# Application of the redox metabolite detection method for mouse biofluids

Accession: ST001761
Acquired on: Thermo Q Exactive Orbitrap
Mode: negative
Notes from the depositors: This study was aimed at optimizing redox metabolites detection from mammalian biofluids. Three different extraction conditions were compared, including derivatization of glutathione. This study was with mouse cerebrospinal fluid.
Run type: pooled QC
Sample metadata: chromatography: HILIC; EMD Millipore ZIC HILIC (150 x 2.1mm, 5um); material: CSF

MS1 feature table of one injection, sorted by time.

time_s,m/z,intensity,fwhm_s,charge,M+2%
406,76.973,2.5e5,9,-,-
406,135.035,2.4e5,8,-,-
406,100.989,2.4e5,12,-,-
406,169.999,1.9e5,6,-,-
406,86.003,1.8e5,12,-,-
406,426.955,1.7e5,4,1,-
406,138.992,1.7e5,6,-,-
406,152.995,1.7e5,6,-,-
406,416.964,1.6e5,3,-,-
406,188.947,1.4e5,11,-,-
406,297.059,1.4e5,11,-,-
406,122.971,1.3e5,32,-,-
406,229.996,1.3e5,3,-,-
406,178.999,1.2e5,6,-,-
406,206.958,9.8e4,11,-,-
406,456.959,6.4e4,3,-,-
406,261.003,6.3e4,3,-,-
406,350.990,6.2e4,3,-,-
406,185.162,6.1e4,11,-,-
406,312.185,5.9e4,11,-,-
406,187.032,5.0e4,6,-,-
406,363.009,4.7e4,3,-,-
406,295.897,4.5e4,11,-,-
406,343.981,3.9e4,3,-,-
406,275.024,3.7e4,5,-,-
406,184.968,3.7e4,9,-,-
406,150.006,3.4e4,45,-,-
406,295.005,3.4e4,11,-,-
406,194.947,3.2e4,11,-,-
406,116.039,2.8e4,42,-,-
406,197.162,2.5e4,11,-,-
406,365.006,2.4e4,4,-,-
406,242.038,2.4e4,14,-,-
406,313.178,2.3e4,6,-,-
408,235.130,4.2e4,29,-,-
408,243.072,3.3e4,12,-,-
408,172.965,2.0e5,11,-,-
408,129.097,1.7e5,14,-,-
408,128.040,1.5e5,11,-,-
408,249.158,8.8e4,29,-,-
408,190.043,6.6e4,11,-,-
408,333.032,5.7e4,11,-,-
408,179.996,4.4e4,11,-,-
408,171.071,4.4e4,26,-,-
408,169.092,3.8e4,27,-,-
408,122.036,3.4e4,50,-,-
408,305.225,2.9e4,11,-,-
408,312.927,2.8e4,11,-,-
408,289.040,2.5e4,15,-,-
409,89.028,2.9e5,9,-,-
411,253.224,2.0e5,5,-,-
411,333.028,3.7e4,3,-,-
411,283.269,2.7e5,2,-,-
411,220.184,2.4e5,5,-,-
411,166.058,2.1e5,5,-,-
411,256.242,2.0e5,5,-,-
411,117.022,1.5e5,41,-,-
411,297.055,1.3e5,3,-,-
411,237.130,1.1e5,5,-,-
411,279.240,1.1e5,3,-,-
411,154.092,5.0e4,45,-,-
412,143.075,7.9e4,45,-,-
412,93.022,3.5e4,9,-,-
412,149.101,3.0e4,45,-,-
412,94.996,2.9e4,23,-,-
412,241.153,2.8e4,29,-,-
412,260.937,2.4e4,6,-,-
414,253.225,2.4e5,17,-,-
414,166.059,2.1e5,14,-,-
414,293.185,1.4e5,18,1,-
414,236.013,1.2e5,29,-,-
414,196.990,1.1e5,14,-,-
414,205.166,7.2e4,14,-,-
414,258.930,6.9e4,29,-,-
414,295.894,5.7e4,18,-,-
414,222.922,4.6e4,19,-,-
414,277.153,2.7e4,18,-,-
414,246.937,2.2e4,18,-,-
415,283.273,2.7e5,20,-,-
415,339.212,2.1e5,29,1,-
415,279.241,1.5e5,15,-,-
415,237.132,1.2e5,9,-,-
415,481.985,9.8e4,3,-,-
415,303.983,6.5e4,3,-,-
415,522.925,4.2e4,3,-,-
415,266.159,3.4e4,8,-,-
415,261.000,2.7e5,3,-,-
415,253.223,2.3e5,4,-,-
415,531.958,2.1e5,3,-,-
415,350.985,2.1e5,3,-,-
415,148.998,2.0e5,6,-,-
415,276.995,1.4e5,3,-,-
415,456.952,1.3e5,3,-,-
415,138.023,1.3e5,12,-,-
415,363.003,1.1e5,3,-,-
415,321.994,9.8e4,3,-,-
415,297.163,9.7e4,29,1,-
415,275.020,8.6e4,3,-,-
415,365.001,8.2e4,3,-,-
415,343.977,7.8e4,3,-,-
415,275.987,7.7e4,3,-,-
415,273.984,7.4e4,4,-,-
415,228.213,6.6e4,29,-,-
415,326.197,6.4e4,18,-,-
415,200.179,6.3e4,14,-,-
415,88.989,6.1e4,115,-,-
415,213.192,6.0e4,14,-,-
415,298.951,5.9e4,3,-,-
415,459.340,4.7e4,18,1,-
415,298.055,4.3e4,5,-,-
415,179.994,4.1e4,14,-,-
415,278.003,3.7e4,5,-,-
415,113.064,3.5e4,45,-,-
415,299.052,2.8e4,11,-,-
415,562.921,2.7e4,3,-,-
415,244.992,2.7e4,8,-,-
415,187.030,2.7e4,12,-,-
415,328.889,2.7e4,17,-,-
415,199.140,2.5e4,14,-,-
415,105.991,2.5e4,30,-,-
415,122.040,2.4e4,20,-,-
417,135.033,2.8e5,11,-,-
417,191.025,2.7e5,11,-,-
417,165.024,2.6e5,11,1,-
417,147.034,2.2e5,11,1,-
417,228.939,1.8e5,29,-,-
417,128.039,1.5e5,11,-,-
417,294.914,5.8e4,29,-,-
417,194.088,2.4e4,14,-,-
418,320.907,5.5e4,29,-,-
418,129.000,1.8e5,11,-,-
418,162.965,1.0e5,12,-,-
418,206.955,1.0e5,11,-,-
418,187.103,5.7e4,14,-,-
418,280.913,2.8e4,29,-,-
418,159.071,2.6e4,14,-,-
418,234.165,2.5e4,12,-,-
418,144.979,2.2e4,45,-,-
420,76.972,2.5e5,9,-,-
420,172.962,2.3e5,11,-,-
420,95.983,1.4e5,11,-,-
420,171.108,1.1e5,12,-,-
420,96.980,1.0e5,11,-,-
420,90.974,8.9e4,11,-,-
420,156.948,6.4e4,35,-,-
420,244.913,6.3e4,11,-,-
420,298.922,5.6e4,12,-,-
420,179.061,4.8e4,14,-,-
420,104.000,4.8e4,157,-,-
420,122.028,4.4e4,45,-,-
420,166.045,4.0e4,17,-,-
420,173.963,3.5e4,14,-,-
420,169.128,3.4e4,9,-,-
420,249.179,2.7e4,29,-,-
420,350.881,2.7e4,18,-,-
420,130.018,2.6e4,9,-,-
420,180.963,2.6e4,9,-,-
420,257.247,2.4e4,18,-,-
421,89.027,2.9e5,11,-,-
421,100.988,2.3e5,8,-,-
421,101.063,1.8e5,11,-,-
421,185.117,1.5e5,17,-,-
421,111.012,1.4e5,11,-,-
421,87.047,1.4e5,8,-,-
421,233.163,1.2e5,29,-,-
421,168.087,1.1e5,12,-,-
421,122.971,1.1e5,11,-,-
421,80.968,1.1e5,24,-,-
421,140.982,1.1e5,12,-,-
421,99.011,9.9e4,11,-,-
421,177.097,9.6e4,14,-,-
421,239.068,9.1e4,29,-,-
421,175.030,8.2e4,12,-,-
421,158.131,7.2e4,12,-,-
421,146.970,6.9e4,41,-,-
421,204.919,6.9e4,14,-,-
421,145.055,5.6e4,45,-,-
421,227.079,5.5e4,29,-,-
421,185.087,3.6e4,14,-,-
421,199.988,3.4e4,14,-,-
421,111.048,3.2e4,45,-,-
421,262.160,3.2e4,11,-,-
421,170.033,3.1e4,14,-,-
421,123.060,2.7e4,11,-,-
421,199.103,2.5e4,14,-,-
421,159.107,2.5e4,11,-,-
421,85.006,2.4e4,15,-,-
421,372.076,2.3e4,5,-,-
421,207.145,2.2e4,9,-,-
421,137.944,2.2e4,17,-,-
423,237.129,1.0e5,5,-,-
423,235.178,8.6e4,29,1,-
423,334.906,5.2e4,12,-,-
423,184.973,4.4e4,14,-,-
423,169.092,4.2e4,15,-,-
423,286.929,3.3e4,29,-,-
423,116.083,2.8e4,9,-,-
423,122.089,2.8e4,12,-,-
423,169.103,2.6e4,14,-,-
423,228.999,2.3e4,6,-,-
